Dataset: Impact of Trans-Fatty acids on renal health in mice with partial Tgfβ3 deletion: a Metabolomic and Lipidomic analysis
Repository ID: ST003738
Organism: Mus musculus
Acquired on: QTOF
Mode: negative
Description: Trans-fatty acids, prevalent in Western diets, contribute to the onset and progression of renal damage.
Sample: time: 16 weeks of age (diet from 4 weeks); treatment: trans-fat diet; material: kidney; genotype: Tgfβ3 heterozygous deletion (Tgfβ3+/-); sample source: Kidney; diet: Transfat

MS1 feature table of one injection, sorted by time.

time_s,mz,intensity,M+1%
1886,368.893,8.9e2,-
1887,135.912,1.7e3,-
1887,443.830,1.4e3,-
1887,398.909,8.7e2,-
1888,724.953,1.0e3,-
1889,278.913,1.2e3,-
1889,262.937,8.8e2,-
1890,988.929,2.5e3,-
1890,622.959,9.7e2,-
1891,136.921,1.3e3,-
1891,174.997,1.0e3,-
1891,626.971,9.7e2,-
1891,182.898,9.4e2,-
1892,180.906,2.2e3,-
1892,322.890,1.1e3,-
1893,225.897,9.5e2,-
1894,164.928,3.3e3,-
1894,180.913,1.9e3,-
1894,447.973,1.3e3,-
1894,489.827,9.0e2,-
1895,57.951,1.6e3,-
1895,592.836,8.8e2,-
1896,217.861,2.1e3,-
1896,116.986,1.7e3,-
1896,255.010,1.4e3,-
1896,94.919,1.2e3,-
1896,374.955,1.1e3,-
1896,1024.945,1.0e3,-
1896,152.899,9.0e2,-
1897,303.913,1.0e3,-
1898,375.844,9.6e2,-
1898,207.920,8.8e2,-
1899,256.935,1.0e3,-
1900,131.969,9.7e2,-
1900,200.940,8.9e2,-
1901,123.005,1.5e3,-
1901,233.945,9.3e2,-
1902,129.937,1.0e3,-
1904,178.977,1.0e3,-
1904,233.931,9.3e2,-
1904,301.931,9.1e2,-
1906,160.988,2.9e3,-
1906,1038.926,2.1e3,-
1906,322.894,1.1e3,-
1906,318.980,9.7e2,-
1907,179.903,8.8e2,-
1908,204.956,1.1e3,-
1909,209.927,1.7e3,-
1909,422.971,8.8e2,-
1913,178.993,9.4e2,-
1914,269.130,1.2e3,-
1914,104.957,1.1e3,-
1917,160.976,2.6e3,-
1917,236.929,1.1e3,-
1918,233.944,8.9e2,-
1919,254.928,9.1e2,-
1920,254.930,1.2e3,-
1921,352.919,8.8e2,-
1924,446.905,2.8e3,-
1925,507.875,1.0e3,-
1926,284.931,9.9e2,-
1926,806.973,9.8e2,-
1928,165.041,1.1e3,-
1929,165.979,1.3e3,-
1929,643.849,1.2e3,-
1930,160.977,1.8e3,-
1931,711.836,1.1e3,-
1932,250.145,1.6e3,-
1932,400.883,9.0e2,-
1933,194.924,2.9e3,-
1933,928.830,1.1e3,-
1934,156.895,3.5e3,-
1934,161.894,2.5e3,-
1935,430.928,1.1e3,-
1935,254.925,1.0e3,-
1935,1024.936,9.4e2,-
1936,332.895,1.0e3,-
1936,779.822,8.8e2,-
1937,330.898,1.7e3,-
1937,89.025,1.0e3,-
1937,191.931,9.3e2,-
1937,942.942,9.3e2,-
1938,724.871,3.0e3,-
1938,860.844,1.5e3,-
1938,668.840,1.2e3,-
1939,718.853,1.6e3,-
1939,854.827,1.0e3,-
1939,870.799,1.0e3,-
1939,1026.942,8.6e2,-
1940,792.858,2.2e3,-
1940,996.818,8.9e2,-
1941,462.878,2.4e3,-
1941,398.886,1.9e3,-
1941,94.924,9.3e2,-
1942,159.894,3.5e3,-
1942,650.866,2.1e3,-
1942,786.839,1.3e3,-
1942,736.827,8.8e2,-
1943,326.903,3.8e3,-
1943,158.893,2.2e3,-
1943,598.853,1.9e3,-
1943,510.981,1.3e3,-
1943,227.968,1.0e3,-
1943,597.855,9.1e2,-
1944,196.921,1.7e3,-
1945,666.839,1.8e3,-
1945,602.849,1.1e3,-
1945,466.874,1.1e3,-
1945,534.862,1.0e3,-
1945,404.977,8.7e2,-
1946,260.916,1.2e3,-
1946,802.814,1.2e3,-
1946,498.915,9.4e2,-
1946,670.838,9.2e2,-
1947,566.902,1.0e3,-
1947,290.946,9.3e2,-
1947,228.963,8.6e2,-
1948,514.892,2.5e3,-
1948,582.880,2.1e3,-
1948,206.942,1.6e3,-
1948,139.892,1.3e3,-
1948,371.900,1.1e3,-
1948,400.883,9.2e2,-
1948,738.825,8.8e2,-
1949,322.892,1.2e3,-
1949,104.955,8.7e2,-
1950,396.891,2.6e3,-
1951,600.853,1.1e3,-
1951,532.866,1.0e3,-
1952,968.004,3.6e3,-
1952,464.879,1.3e3,-
1953,160.989,2.1e3,-
1953,260.919,9.5e2,-
1954,191.932,9.7e2,-
1955,262.911,1.0e3,-
1955,141.890,9.5e2,-
1956,192.929,2.4e3,-
1956,148.917,1.0e3,-
1957,142.896,1.8e3,-
1957,188.933,1.4e3,-
1957,147.941,1.2e3,-
1957,460.984,1.2e3,-
1957,224.997,1.1e3,-
1957,728.810,1.0e3,-
1957,1164.715,1.0e3,-
1957,219.952,9.5e2,-
1958,144.959,1.9e3,-
1958,104.996,1.6e3,-
1958,188.946,1.5e3,-
1958,324.990,1.0e3,-
1958,926.949,9.2e2,-
1959,202.940,2.6e3,-
1959,560.977,1.5e3,-
1959,217.952,1.3e3,-
1959,1194.922,1.3e3,-
1959,178.911,1.1e3,-
1959,268.953,1.1e3,-
1959,103.950,8.7e2,-
1960,333.077,3.8e3,-
1960,142.894,1.7e3,-
1960,304.983,1.3e3,-
1960,170.912,1.2e3,-
1960,610.975,1.2e3,-
1960,374.987,1.1e3,-
1960,462.977,1.1e3,-
1960,276.961,1.0e3,-
1960,410.987,8.7e2,-
1961,143.897,2.7e3,-
1961,198.941,2.2e3,-
1961,135.045,2.2e3,-
1961,241.051,1.7e3,-
1961,137.024,1.7e3,-
1961,149.024,1.4e3,-
1961,147.045,1.3e3,-
1961,431.090,1.3e3,-
1961,225.056,1.3e3,-
1961,424.984,1.2e3,-
1961,474.977,1.2e3,-
1961,325.054,1.2e3,-
1961,1024.942,1.1e3,-
1961,331.099,1.1e3,-
1961,173.909,1.1e3,-
1962,204.941,3.8e3,-
1962,160.893,3.6e3,-
1962,227.071,2.9e3,-
1962,201.941,2.5e3,-
1962,144.897,2.4e3,-
1962,100.953,2.3e3,-
1962,200.940,1.9e3,-
1962,393.115,1.9e3,-
1962,126.936,1.8e3,-
1962,145.895,1.8e3,-
1962,203.941,1.7e3,-
1962,212.048,1.4e3,-
1962,191.931,1.3e3,-
1962,255.066,1.3e3,-
1962,924.939,1.2e3,-
1962,161.061,1.1e3,-
1962,270.981,1.1e3,-
1962,471.837,9.8e2,-
